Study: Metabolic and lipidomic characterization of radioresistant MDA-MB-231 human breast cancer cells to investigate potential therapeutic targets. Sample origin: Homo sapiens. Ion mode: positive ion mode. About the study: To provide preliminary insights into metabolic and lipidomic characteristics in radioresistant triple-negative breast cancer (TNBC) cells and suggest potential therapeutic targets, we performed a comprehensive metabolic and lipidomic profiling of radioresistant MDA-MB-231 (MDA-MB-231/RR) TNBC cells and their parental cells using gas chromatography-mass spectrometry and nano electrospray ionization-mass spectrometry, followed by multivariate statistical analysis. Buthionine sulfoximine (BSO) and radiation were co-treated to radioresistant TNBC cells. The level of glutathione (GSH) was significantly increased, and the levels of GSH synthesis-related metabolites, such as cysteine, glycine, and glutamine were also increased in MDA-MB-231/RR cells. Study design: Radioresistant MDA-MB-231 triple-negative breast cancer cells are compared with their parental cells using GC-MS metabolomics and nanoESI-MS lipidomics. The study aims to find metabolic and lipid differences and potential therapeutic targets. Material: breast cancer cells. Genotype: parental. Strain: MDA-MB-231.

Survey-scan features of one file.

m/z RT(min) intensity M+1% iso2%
641.5 1.06 2.0e4 - -
598.5 1.06 2.0e4 - -
632.0 1.06 2.0e4 - -
641.9 1.06 2.0e4 - -
747.4 1.06 1.9e4 - -
832.0 1.06 1.9e4 - -
604.9 1.06 1.9e4 - -
828.2 1.06 1.9e4 - -
676.0 1.06 1.9e4 - -
597.0 1.06 1.8e4 - -
631.0 1.06 1.8e4 - -
617.5 1.06 1.8e4 - -
1044.3 1.06 1.8e4 62 -
601.2 1.06 1.8e4 - -
580.9 1.06 1.7e4 60 -
583.2 1.06 1.7e4 58 -
624.4 1.06 1.7e4 - -
632.3 1.06 1.7e4 - -
627.6 1.06 1.6e4 - -
687.6 1.06 1.6e4 - -
622.5 1.06 1.6e4 - -
648.7 1.06 1.6e4 - -
788.8 1.07 3.5e4 80 -
823.6 1.07 3.4e4 - -
614.7 1.07 3.3e4 - -
816.9 1.07 3.3e4 79 -
611.1 1.07 3.2e4 - -
612.9 1.07 3.2e4 42 -
610.0 1.07 3.1e4 - -
579.0 1.07 3.0e4 46 -
834.0 1.07 3.0e4 - -
592.8 1.07 2.9e4 - -
835.4 1.07 2.9e4 44 -
734.5 1.07 2.8e4 57 -
799.9 1.07 2.7e4 - -
578.3 1.07 2.7e4 - -
615.0 1.07 2.6e4 - -
576.4 1.07 2.6e4 - -
563.2 1.07 2.6e4 - -
625.0 1.07 2.6e4 61 -
703.5 1.07 2.6e4 63 -
676.8 1.07 2.5e4 - -
1042.3 1.07 2.5e4 - -
671.2 1.07 2.5e4 47 -
825.3 1.07 2.5e4 76 -
896.0 1.07 2.4e4 73 -
825.5 1.07 2.4e4 79 -
626.9 1.07 2.3e4 52 -
564.3 1.07 2.2e4 54 -
592.5 1.07 2.2e4 - -
833.4 1.07 2.2e4 82 -
625.3 1.07 2.1e4 - -
797.4 1.07 2.1e4 - -
1036.3 1.07 2.1e4 - -
895.1 1.07 2.1e4 - -
640.1 1.07 2.1e4 - -
686.8 1.07 2.1e4 57 -
630.6 1.07 2.0e4 - -
718.4 1.07 2.0e4 - -
730.6 1.07 2.0e4 - -
585.0 1.07 2.0e4 51 -
795.8 1.07 2.0e4 - -
776.2 1.07 2.0e4 - -
799.1 1.07 1.9e4 - -
707.5 1.07 1.9e4 64 -
624.7 1.07 1.9e4 - -
676.5 1.07 1.9e4 - -
577.3 1.07 1.9e4 - -
606.4 1.07 1.8e4 - -
1072.5 1.07 1.8e4 71 -
631.2 1.07 1.8e4 - -
821.9 1.07 1.8e4 - -
600.1 1.07 1.7e4 - -
640.9 1.07 1.7e4 - -
480.6 1.07 1.7e4 - -
832.6 1.07 1.7e4 - -
794.6 1.07 1.7e4 - -
850.4 1.07 1.7e4 - -
1033.3 1.07 1.7e4 95 -
1038.4 1.07 1.7e4 - -
1070.3 1.07 1.7e4 - -
632.7 1.07 1.6e4 - -
808.2 1.07 1.6e4 - -
676.3 1.07 1.6e4 - -
946.1 1.07 1.6e4 - -
606.7 1.07 1.6e4 - -
679.4 1.07 1.6e4 - -
590.8 1.07 1.6e4 - -
703.8 1.07 1.6e4 - -
719.8 1.07 1.6e4 - -
797.6 1.07 1.6e4 - -
782.5 1.07 3.3e4 80 -
784.5 1.07 3.0e4 - -
800.1 1.07 2.9e4 - -
608.4 1.07 2.8e4 - -
815.5 1.07 2.5e4 81 -
576.7 1.07 2.4e4 - -
720.2 1.07 2.4e4 59 -
810.6 1.07 2.4e4 65 -
834.3 1.07 2.3e4 - -
759.3 1.07 2.1e4 - -
706.3 1.07 2.1e4 - -
768.4 1.07 2.0e4 - -
815.8 1.07 2.0e4 - -
671.0 1.07 2.0e4 60 -
762.2 1.07 1.9e4 73 -
1008.5 1.07 1.9e4 - -
822.3 1.07 1.9e4 - -
703.2 1.07 1.8e4 - -
592.2 1.07 1.8e4 - -
792.5 1.07 1.8e4 - -
796.4 1.07 1.8e4 - -
680.0 1.07 1.7e4 - -
1070.8 1.07 1.7e4 58 -
685.2 1.07 1.7e4 - -
791.1 1.07 1.7e4 71 -
684.2 1.07 1.6e4 - -
640.7 1.07 1.6e4 - -
782.7 1.07 3.4e4 42 -
594.7 1.07 3.1e4 - -
818.1 1.07 3.0e4 - -
817.6 1.07 2.7e4 - -
746.5 1.07 2.7e4 - -
610.4 1.07 2.6e4 - -
785.6 1.07 2.5e4 - -
563.5 1.07 2.5e4 - -
785.4 1.07 2.5e4 - -
985.5 1.07 2.4e4 - -
706.5 1.07 2.4e4 52 -
816.1 1.07 2.4e4 - -
759.1 1.07 2.3e4 - -
770.1 1.07 2.3e4 - -
704.7 1.07 2.3e4 - -
808.5 1.07 2.3e4 - -
733.9 1.07 2.2e4 - -
522.4 1.07 2.2e4 - -
625.9 1.07 2.2e4 - -
598.9 1.07 2.1e4 - -
612.3 1.07 2.1e4 - -
896.6 1.07 2.1e4 76 -
734.2 1.07 2.0e4 - -
768.6 1.07 2.0e4 64 -
798.5 1.07 2.0e4 - -
815.2 1.07 2.0e4 - -
609.4 1.07 1.9e4 - -
775.3 1.07 1.8e4 - -
944.0 1.07 1.8e4 62 -
1041.8 1.07 1.7e4 73 -
774.0 1.07 1.7e4 - -
794.3 1.07 1.7e4 - -
1037.8 1.07 1.6e4 - -
774.8 1.07 1.6e4 64 -
775.0 1.07 1.6e4 65 -
1169.4 1.07 1.6e4 - -
733.4 1.07 2.6e4 - -
677.2 1.07 2.5e4 - -
806.4 1.07 2.1e4 - -
820.7 1.07 2.1e4 - -
831.1 1.07 2.0e4 - -
809.3 1.07 2.0e4 - -
774.5 1.07 1.8e4 - -
576.0 1.07 1.8e4 - -
639.0 1.07 1.7e4 - -
532.4 1.07 1.6e4 - -
504.6 1.07 1.6e4 - -
748.4 1.08 1.7e4 - -
578.3 1.08 1.9e4 - -
786.1 1.08 3.4e4 - -
1009.1 1.08 3.0e4 - -
834.8 1.08 2.3e4 - -
532.2 1.08 2.2e4 - -
798.5 1.08 2.2e4 - -
789.9 1.08 2.0e4 47 -
833.1 1.08 2.0e4 - -
832.4 1.08 2.0e4 - -
1034.9 1.08 1.8e4 - -
784.1 1.08 1.8e4 - -
1037.4 1.08 1.7e4 - -
782.9 1.08 1.6e4 - -
563.2 1.10 2.4e4 - -
746.6 1.10 2.1e4 - -
822.6 1.10 1.9e4 - -
985.6 1.10 1.7e4 - -
761.2 1.12 2.4e4 - -
733.8 1.12 1.9e4 - -
804.4 1.14 3.3e4 - -
611.0 1.14 3.2e4 - -
800.1 1.14 2.8e4 - -
1042.3 1.14 2.1e4 39 -
810.4 1.14 2.1e4 - -
625.0 1.14 2.0e4 - -
822.3 1.14 1.9e4 - -
746.8 1.14 1.9e4 - -
608.4 1.14 1.9e4 - -
791.4 1.14 1.8e4 - -
1044.1 1.14 1.7e4 - -
763.5 1.14 1.6e4 - -
624.1 1.14 1.6e4 - -
789.1 1.14 3.5e4 - -
786.2 1.14 3.4e4 - -
818.3 1.14 3.2e4 - -
594.7 1.14 3.1e4 53 27
608.8 1.14 2.9e4 - -
610.6 1.14 2.8e4 - -
818.0 1.14 2.5e4 - -
895.9 1.14 2.2e4 - -
804.8 1.14 2.2e4 67 -
578.4 1.14 2.1e4 60 -
784.2 1.14 2.1e4 - -
799.7 1.14 1.9e4 - -
677.0 1.14 1.9e4 - -
579.3 1.14 1.8e4 - -
706.4 1.14 1.8e4 71 -
626.9 1.14 1.7e4 - -
819.9 1.14 3.3e4 - -
784.7 1.14 3.0e4 - -
784.5 1.14 2.6e4 - -
758.9 1.14 2.4e4 - -
578.2 1.14 2.2e4 - -
609.9 1.14 2.1e4 - -
747.6 1.14 2.0e4 57 -
576.6 1.14 1.9e4 - -
504.6 1.14 1.9e4 44 -
815.4 1.14 1.8e4 - -
822.7 1.14 1.8e4 72 -
1042.6 1.14 1.6e4 51 -
833.1 1.14 1.6e4 82 -
806.4 1.14 1.6e4 51 -
617.1 1.14 1.6e4 - -
783.3 1.14 1.6e4 - -
809.1 1.14 1.6e4 - -
758.0 1.14 1.9e4 - -
792.2 1.14 1.9e4 - -
776.9 1.14 1.7e4 65 -
747.2 1.14 1.6e4 - -
1008.6 1.16 1.7e4 - -
758.2 1.16 2.7e4 - -
598.6 1.16 1.6e4 - -
630.7 1.16 1.6e4 - -
562.8 1.17 2.3e4 - -
615.3 1.17 1.9e4 - -
744.4 1.17 1.8e4 - -
785.2 1.17 3.5e4 - -
611.7 1.17 2.6e4 - -
824.8 1.17 2.6e4 - -
593.6 1.17 2.4e4 - -
607.7 1.17 2.4e4 - -
576.4 1.17 2.3e4 - -
776.2 1.17 2.3e4 - -
614.7 1.17 2.0e4 - -
616.9 1.17 2.0e4 - -
590.7 1.17 2.0e4 - -
608.1 1.17 2.0e4 - -
1034.1 1.17 1.8e4 - -
575.7 1.17 1.7e4 - -
1035.8 1.17 1.7e4 - -
841.2 1.17 1.7e4 - -
824.4 1.17 1.6e4 - -
593.3 1.17 1.6e4 - -
789.7 1.18 3.4e4 - -
578.0 1.18 3.1e4 - -
816.4 1.18 2.9e4 - -
720.4 1.18 2.8e4 - -
610.1 1.18 2.7e4 - -
594.1 1.18 2.7e4 - -
815.9 1.18 2.6e4 - -
834.9 1.18 2.5e4 - -
532.3 1.18 2.5e4 - -
508.6 1.18 2.4e4 - -
746.2 1.18 2.3e4 - -
721.2 1.18 2.3e4 - -
799.3 1.18 2.3e4 - -
824.5 1.18 2.1e4 - -
795.5 1.18 2.1e4 - -
676.9 1.18 1.9e4 - -
707.5 1.18 1.9e4 - -
596.2 1.18 1.8e4 - -
565.0 1.18 1.7e4 - -
811.2 1.18 1.6e4 - -
785.5 1.18 3.4e4 - -
789.4 1.18 3.1e4 60 -
816.7 1.18 3.1e4 - -
774.3 1.18 2.6e4 72 -
808.2 1.18 2.6e4 81 -
626.3 1.18 2.6e4 - -
815.4 1.18 2.5e4 - -
985.2 1.18 2.4e4 78 -
815.0 1.18 2.3e4 - -
775.3 1.18 2.3e4 64 -
612.2 1.18 2.2e4 - -
615.0 1.18 2.1e4 - -
592.3 1.18 2.1e4 - -
894.9 1.18 2.0e4 - -
720.1 1.18 2.0e4 - -
748.1 1.18 1.8e4 - -
677.2 1.18 1.7e4 - -
836.4 1.18 1.6e4 - -
601.1 1.18 1.6e4 - -
792.1 1.18 1.6e4 - -
838.3 1.18 1.6e4 - -
600.8 1.18 1.6e4 - -
793.0 1.18 1.6e4 - -
985.4 1.18 3.3e4 - -
585.0 1.18 2.5e4 46 -
1036.9 1.18 2.4e4 67 -
748.4 1.18 2.2e4 44 -
799.2 1.18 2.2e4 - -
703.4 1.18 2.1e4 - -
676.5 1.18 2.1e4 - -
609.5 1.18 2.1e4 - -
1040.9 1.18 2.1e4 98 -
640.8 1.18 2.0e4 - -
622.5 1.18 1.9e4 - -
684.0 1.18 1.9e4 - -
1070.5 1.18 1.8e4 - -
1072.5 1.18 1.7e4 96 -
584.7 1.18 1.7e4 - -
642.4 1.18 1.6e4 - -
592.8 1.18 2.9e4 - -
733.8 1.18 2.9e4 - -
815.6 1.18 2.5e4 - -
576.9 1.18 2.4e4 - -
624.6 1.18 2.4e4 - -
825.3 1.18 2.3e4 - -
1043.8 1.18 2.2e4 - -
834.4 1.18 2.1e4 - -
774.8 1.18 2.1e4 - -
630.9 1.18 2.0e4 - -
810.1 1.18 2.0e4 - -
811.6 1.18 2.0e4 - -
625.7 1.18 1.9e4 - -
798.1 1.18 1.9e4 - -
641.9 1.18 1.8e4 - -
680.1 1.18 1.8e4 - -
791.0 1.18 1.8e4 - -
706.7 1.18 1.8e4 - -
1025.6 1.18 1.7e4 - -
826.9 1.18 1.6e4 - -
817.2 1.18 3.1e4 - -
1008.7 1.18 2.5e4 - -
591.9 1.18 2.3e4 - -
609.7 1.18 2.3e4 - -
810.7 1.18 2.2e4 71 -
577.2 1.18 2.1e4 - -
632.8 1.18 2.1e4 - -
1035.4 1.18 2.0e4 90 -
1034.8 1.18 2.0e4 98 -
719.3 1.18 1.9e4 - -
704.2 1.18 1.8e4 - -
812.6 1.18 1.8e4 - -
783.3 1.18 1.8e4 - -
1044.2 1.18 1.7e4 - -
687.2 1.18 1.7e4 - -
780.4 1.18 1.7e4 - -
617.1 1.18 1.7e4 - -
1039.4 1.18 1.7e4 - -
840.9 1.18 1.6e4 - -
671.3 1.18 1.6e4 - -
836.2 1.18 1.6e4 - -
987.5 1.18 1.6e4 - -
805.1 1.19 2.7e4 - -
776.7 1.19 2.0e4 - -
772.7 1.19 2.0e4 - -
606.9 1.19 1.8e4 - -
770.4 1.19 1.7e4 - -
833.0 1.19 2.7e4 - -
768.4 1.19 2.5e4 - -
704.5 1.19 2.4e4 - -
612.9 1.19 2.3e4 - -
579.3 1.19 2.2e4 - -
796.5 1.19 2.0e4 - -
591.7 1.19 1.9e4 - -
1030.9 1.19 1.8e4 - -
984.9 1.19 1.8e4 - -
797.4 1.19 1.7e4 - -
703.5 1.19 1.6e4 - -
812.3 1.19 1.6e4 - -
804.9 1.19 3.2e4 - -
895.4 1.19 2.9e4 - -
610.0 1.19 2.7e4 - -
734.4 1.19 2.6e4 - -
532.1 1.19 2.4e4 - -
832.3 1.19 2.3e4 - -
1168.4 1.19 2.2e4 - -
822.1 1.19 2.2e4 - -
809.8 1.19 2.0e4 - -
590.9 1.19 1.9e4 - -
1033.1 1.19 1.8e4 - -
1042.7 1.19 1.6e4 - -
1027.2 1.19 1.6e4 - -
642.9 1.19 1.6e4 - -
671.0 1.19 2.3e4 - -
806.4 1.19 2.2e4 - -
485.0 1.19 2.2e4 - -
522.7 1.19 1.9e4 - -
679.8 1.19 1.9e4 - -
575.8 1.19 1.8e4 - -
480.5 1.19 1.8e4 - -
986.9 1.19 1.7e4 - -
798.3 1.19 1.6e4 - -
